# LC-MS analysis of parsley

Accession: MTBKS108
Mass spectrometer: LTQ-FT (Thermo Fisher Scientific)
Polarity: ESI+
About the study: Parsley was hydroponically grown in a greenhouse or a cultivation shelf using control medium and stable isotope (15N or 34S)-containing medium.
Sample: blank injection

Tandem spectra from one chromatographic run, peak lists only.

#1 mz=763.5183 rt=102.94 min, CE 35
strong (>30%): 605.5632 703.5325 705.3596 745.5551
medium (5-30%): 409.4372 449.4285 461.4001 483.2671 493.3926 531.5810 545.6258 549.5056 563.3934 573.4999 575.3901 577.4477 589.3865 591.4644 603.4636 615.4227 631.0008 633.3828 643.8977 645.4916 661.6718 663.6308 664.9771 675.2408 675.9164 685.4917 689.3865 701.6574 717.3641 727.4969 731.7678 744.8681

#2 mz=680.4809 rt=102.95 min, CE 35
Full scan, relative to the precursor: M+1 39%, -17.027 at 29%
strong (>30%): 507.3402 621.2226 635.4460 649.2190 663.4219
medium (5-30%): 255.0438 307.0634 309.2538 333.1498 363.1333 375.3649 377.0367 391.2977 393.1145 397.1161 409.3143 423.4236 451.3115 463.3493 481.3898 503.5315 533.4935 549.3272 561.3364 563.3157 565.3054 581.6786 589.2695 593.1523 593.7972 607.2121 617.4317 623.2158 632.0500 647.0200 664.0519

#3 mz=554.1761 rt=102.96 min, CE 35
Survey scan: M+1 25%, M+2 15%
strong (>30%): 423.2299 481.3655 495.2941 505.2645 509.1407 519.3280 536.5543 537.3368
medium (5-30%): 251.3128 255.1057 270.2976 291.2283 295.1651 307.2547 308.6769 327.1907 341.1014 349.4248 351.2867 355.0502 363.2093 367.1581 379.1538 381.2947 383.3546 411.2784 425.1942 435.2870 439.2864 465.3132 467.4271 480.3579 491.4638 494.3754 497.3957 523.2747

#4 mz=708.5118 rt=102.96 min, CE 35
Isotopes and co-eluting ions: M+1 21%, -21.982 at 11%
strong (>30%): 663.4019
medium (5-30%): 607.4018 662.7177
weak (<5%): 659.5118 689.5986 690.5259

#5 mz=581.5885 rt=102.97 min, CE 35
strong (>30%): 337.2831 409.3339 493.2503 507.2470 521.4307 523.3614 563.2756 564.5162
medium (5-30%): 237.1401 334.7375 339.1851 349.4125 351.1582 353.2181 363.2561 365.3297 367.2783 377.1702 379.2729 395.4446 407.2724 421.2372 423.2283 433.4573 435.2761 449.3419 451.3198 463.3184 477.2205 479.3431 491.3110 519.4047 520.6808 535.3007 545.0345 550.5409

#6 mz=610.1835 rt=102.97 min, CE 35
strong (>30%): 296.3148 355.0792
medium (5-30%): 267.1027 280.9590 283.2982 324.6505 362.0954 363.4494 378.2853 409.4961 435.4780 437.3515 463.4336 464.3094 477.3942 479.5441 491.4869 547.3655 549.5223 551.1207 552.4762 563.4627 578.3044 591.4885 592.3738
weak (<5%): 268.1055 349.3818 364.1610 370.8723 447.2616 493.4592 521.4591 535.5901 546.6185 553.4156 580.6087

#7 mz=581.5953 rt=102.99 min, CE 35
strong (>30%): 507.3380 521.3161 563.4666
medium (5-30%): 195.1215 225.1291 238.9861 293.2929 295.0236 307.3490 309.3209 335.1074 337.0817 347.4153 349.1821 351.2932 363.1073 365.3322 367.2783 377.2997 379.1771 393.3286 407.4011 409.4261 419.3463 421.1923 423.3544 433.3294 435.2234 449.3790 451.3574 461.5045 467.2884 493.2805 523.4057 550.3050 564.3647

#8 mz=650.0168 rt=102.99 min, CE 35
strong (>30%): 461.3476 561.2822 575.5936 588.9167 589.5833 591.5743 631.5211 632.4322
medium (5-30%): 295.1677 365.3011 375.4615 403.3364 407.3537 417.3997 419.3148 420.8462 435.2884 449.5068 463.4460 473.2176 475.4898 477.3612 491.4950 501.4515 533.4335 535.4060 549.2269 559.2719 587.5219 590.8871 592.5646 593.4615 603.1806 605.4034 613.6078 630.8920

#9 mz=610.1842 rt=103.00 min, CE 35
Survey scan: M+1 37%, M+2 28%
strong (>30%): 296.3408 355.0224
medium (5-30%): 221.2311 267.0379 281.1196 283.2548 284.8524 371.1664 463.4400 591.4935 592.4936
weak (<5%): 353.1268 419.7629 421.2382 477.3411 479.3295 489.0468 547.4511 550.5093 552.5051 576.6297

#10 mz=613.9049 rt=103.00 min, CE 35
strong (>30%): 267.0992 355.0046 356.0237 357.1840 358.1660 539.3444 553.4557 555.3283 595.4014
medium (5-30%): 235.2209 250.9635 255.2823 268.0912 269.0939 277.3182 279.1766 284.1877 321.3734 323.0977 339.3217 351.2700 353.1682 367.1901 369.4440 381.3397 409.3025 423.3396 424.9976 441.2142 447.3913 481.3047 497.3004 569.5421 579.3162 581.4644 596.4027

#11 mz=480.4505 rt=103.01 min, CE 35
strong (>30%): 420.3128 422.3805 462.4470 463.3902
medium (5-30%): 178.9279 236.9855 241.1158 266.7556 279.3231 293.9401 307.9171 308.7989 328.2321 336.2964 347.0487 348.0750 350.4178 351.2612 366.1021 379.9959 383.3377 390.9162 392.2955 393.1886 402.1631 403.2567 412.8085 418.2728 419.1777 421.2633 424.9569 430.9344 434.4662 436.3401 445.3863 452.4094

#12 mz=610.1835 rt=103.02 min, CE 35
strong (>30%): 355.1840
medium (5-30%): 266.9634 281.1633 324.2943 353.3334 421.4709 463.3955 549.3503 550.3419 591.3951 592.4791
weak (<5%): 221.1913 297.3319 371.1284 477.4591 508.2925 547.3791 551.4342

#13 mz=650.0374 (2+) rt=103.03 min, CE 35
strong (>30%): 589.4711 593.4547 631.4246 632.5501
medium (5-30%): 253.0201 347.3373 349.1046 387.2457 393.2739 403.3749 419.5291 433.3961 435.5565 445.0378 449.5162 459.1432 461.3422 463.3808 473.3375 475.4200 477.2936 491.4648 517.3083 519.3912 521.3094 533.4931 535.4957 547.4665 549.5095 561.5948 575.4277 587.4655 591.3414 592.5317 603.5873 605.6454

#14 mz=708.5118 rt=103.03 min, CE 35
strong (>30%): 663.3813
medium (5-30%): 607.3494 690.4412
weak (<5%): 648.4060 689.6203

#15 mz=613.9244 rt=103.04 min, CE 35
strong (>30%): 355.1646 356.2023 357.0919 358.1018 481.1287 553.3503 569.3845 595.4116
medium (5-30%): 239.0569 251.0922 268.0280 282.0788 283.3237 288.1671 295.2068 307.0786 323.9653 351.2526 365.0867 369.4108 381.3571 405.4775 407.4113 421.2275 425.2020 441.2744 455.1776 483.4541 485.3159 495.3511 524.9995 555.5197 563.9551 567.6087 579.3983 596.1296

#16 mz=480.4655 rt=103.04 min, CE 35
strong (>30%): 308.1925 350.2853 392.1305 393.3041 420.2843 422.3603 423.4129 434.2990 449.0165 462.1750 463.4023
medium (5-30%): 169.0170 185.1606 202.7855 224.2093 225.0771 235.1854 243.0692 271.2546 280.1031 293.1002 295.1783 317.2353 322.2808 334.1002 378.4608 379.1943 394.4263 405.4589 406.4549 413.1509 435.0835 436.4151 444.2857 445.0637 447.3864

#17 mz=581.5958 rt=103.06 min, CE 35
strong (>30%): 335.3464 493.2946 521.3893 523.3657 563.3289
medium (5-30%): 193.2263 295.2899 305.2872 309.0654 325.3607 333.1408 337.2400 349.2300 353.1380 361.2253 365.3387 393.2854 403.3188 405.2551 407.4529 409.3185 423.3069 425.1669 435.1596 449.2958 451.0479 461.4159 463.4659 467.2690 479.4323 491.0931 507.3215 519.4263 535.5418 550.2574 564.1286

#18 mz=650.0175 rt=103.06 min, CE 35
strong (>30%): 589.4151 591.5607 593.2943 631.4279 632.5750
medium (5-30%): 335.0027 379.2494 403.2358 405.3973 421.3311 435.2740 445.4285 450.3840 461.3416 475.3273 477.3859 489.4764 501.3588 503.3286 517.3220 518.8057 519.5186 531.6774 533.5375 535.4476 545.5054 547.4590 559.4639 561.4143 575.4271 577.5945 587.5856 590.1513 592.6243 603.5057 605.2885

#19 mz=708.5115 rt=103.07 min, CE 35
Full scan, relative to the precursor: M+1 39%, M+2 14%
strong (>30%): 663.3213
medium (5-30%): 607.3900 648.4977 689.6109 690.6165
weak (<5%): 606.7058 646.6401

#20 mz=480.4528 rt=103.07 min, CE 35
strong (>30%): 420.2617 462.3599 463.3066
medium (5-30%): 151.0513 198.9831 234.0663 249.1306 266.2463 290.2071 293.2181 295.6969 308.1765 321.1234 322.8414 327.1037 330.2880 335.3144 352.2769 364.1053 377.3222 378.3591 380.3853 392.2728 393.1115 404.4940 406.3263 407.4735 413.8621 416.4280 422.1485 423.1515 431.1151 433.0149 444.3935 445.0414 449.1487

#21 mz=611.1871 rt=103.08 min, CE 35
strong (>30%): 283.3442 355.0499 356.1541
medium (5-30%): 251.1416 255.3024 267.0151 268.0295 281.0830 282.1911 296.3310 299.0448 308.8883 311.3242 409.2657 423.3185 451.4045 453.3244 478.1881 479.3601 494.6658 497.3878 521.4677 522.6659 523.3860 536.4528 551.3975 553.3505 561.3452 575.3371 578.1415 579.2696 592.5419 593.5746
weak (<5%): 465.4576 546.7175 547.4266

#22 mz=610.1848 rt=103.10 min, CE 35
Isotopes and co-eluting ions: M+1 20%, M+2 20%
strong (>30%): 283.2959 355.1067 356.1416 592.5071
medium (5-30%): 221.1773 255.2878 267.1195 268.0610 281.1083 282.2909 311.2797 347.1233 349.2378 381.2928 407.2906 419.1456 421.1938 447.4984 464.3010 465.4269 467.3149 471.4987 479.4774 493.3429 495.4453 496.3754 537.4416 543.4116 550.4632 551.4186 553.4616 561.0656 575.3445 579.6295 582.0932 593.5130

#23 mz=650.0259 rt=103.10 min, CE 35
strong (>30%): 561.5178 589.4484 591.4502 631.4614
medium (5-30%): 309.0135 335.2635 347.4048 403.3098 405.2490 421.5052 433.4288 435.3827 449.2989 461.4182 475.2587 490.9933 503.5071 505.4111 517.4855 519.4758 533.5916 535.2415 549.5285 571.5895 574.9424 575.5836 587.5343 590.4547 592.7463 593.6102 605.4121 613.3605 614.0458 617.8615 619.6024 632.5398

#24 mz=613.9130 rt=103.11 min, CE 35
strong (>30%): 355.0505 356.1829 357.1902 358.1232 553.3345 595.5632
medium (5-30%): 221.2538 224.0874 252.9596 267.0403 270.1048 282.2337 282.9510 284.0655 295.1296 309.2341 325.2525 349.4277 364.9783 367.0319 381.2499 382.8238 399.1622 441.2147 473.5302 481.3528 483.2518 490.4378 507.3002 513.3757 525.3751 539.2825 555.3275 569.6328 581.3953 596.5583

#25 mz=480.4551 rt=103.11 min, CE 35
strong (>30%): 420.2902 421.4075 462.4193 463.4107
medium (5-30%): 154.9516 169.0471 194.1889 195.2134 198.9784 225.1530 249.1118 250.2240 278.9401 293.9519 306.1939 322.3210 332.6671 334.3130 346.3362 348.4145 349.4054 363.6870 364.2911 379.3345 393.4273 404.2410 407.4786 413.0593 422.3390 430.8378 434.2577 435.2445 436.3438 444.4935 445.3385 448.8997

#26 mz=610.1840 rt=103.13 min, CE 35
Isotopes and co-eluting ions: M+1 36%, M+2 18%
strong (>30%): 283.3400 354.9720 356.0872
medium (5-30%): 221.9908 255.1096 267.0617 268.0594 281.1133 293.1984 371.0871 377.4531 423.1750 437.2266 443.2958 479.5164 490.2006 507.1496 508.5392 523.5548 537.4576 551.3313 553.5611 560.9220 561.5690 565.3932 567.6488 592.4739 593.4512
weak (<5%): 282.3390 297.3716 311.3073 371.9612 383.2985 495.1745 536.7127 595.1372

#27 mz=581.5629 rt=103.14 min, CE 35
strong (>30%): 493.3151 507.3365 521.2811 523.2850 563.3067
medium (5-30%): 277.2292 279.1935 293.3337 295.2637 307.0594 323.1724 333.2615 347.2375 349.2958 351.0489 363.2384 381.3664 393.1577 395.2809 405.2253 407.4041 409.4063 419.2496 421.1014 433.1808 449.1519 451.2268 461.4515 463.2780 477.3884 479.3806 520.5035 522.5952 537.3289 550.5751 564.4271

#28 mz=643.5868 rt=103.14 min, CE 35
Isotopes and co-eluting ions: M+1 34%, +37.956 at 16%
strong (>30%): 511.1048 555.5494 581.6154 583.4328 585.6033 599.4680 625.4707 626.6749
medium (5-30%): 223.2768 297.1861 325.1149 327.3195 341.2617 365.3387 377.2922 383.2805 397.0858 399.4458 400.4326 407.4663 413.1450 425.2977 429.2556 439.3803 455.4207 485.3647 497.2502 499.3548 523.2595 527.4092 541.3858 543.3556 551.5606 557.5264 569.4731 608.0736

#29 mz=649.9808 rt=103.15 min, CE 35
strong (>30%): 589.5463 591.4521 593.3083 631.4588
medium (5-30%): 237.1515 309.1309 311.1071 321.1323 363.2768 387.0142 389.3030 393.0142 405.2341 419.2919 421.2468 433.3804 449.3984 461.3316 463.3870 473.4275 475.4939 477.3973 489.5298 491.4244 519.4187 531.4991 533.4282 549.4178 559.4804 561.3587 575.3536 587.4145 588.8815 603.4699 605.2794 632.5909

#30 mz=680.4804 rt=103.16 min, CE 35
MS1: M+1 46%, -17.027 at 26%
strong (>30%): 620.4214 662.3634 663.2356
medium (5-30%): 322.2785 351.9378 379.4494 380.2676 382.2090 409.3065 434.6745 436.2686 446.9483 466.7766 474.4673 478.3486 479.4252 492.5166 506.5845 508.4219 548.4734 550.4421 576.0749 578.5010 580.4896 589.5389 591.4008 603.1511 606.7348 617.5352 618.3703 621.2796 622.5152 624.3129 631.6289 644.6774 648.8790
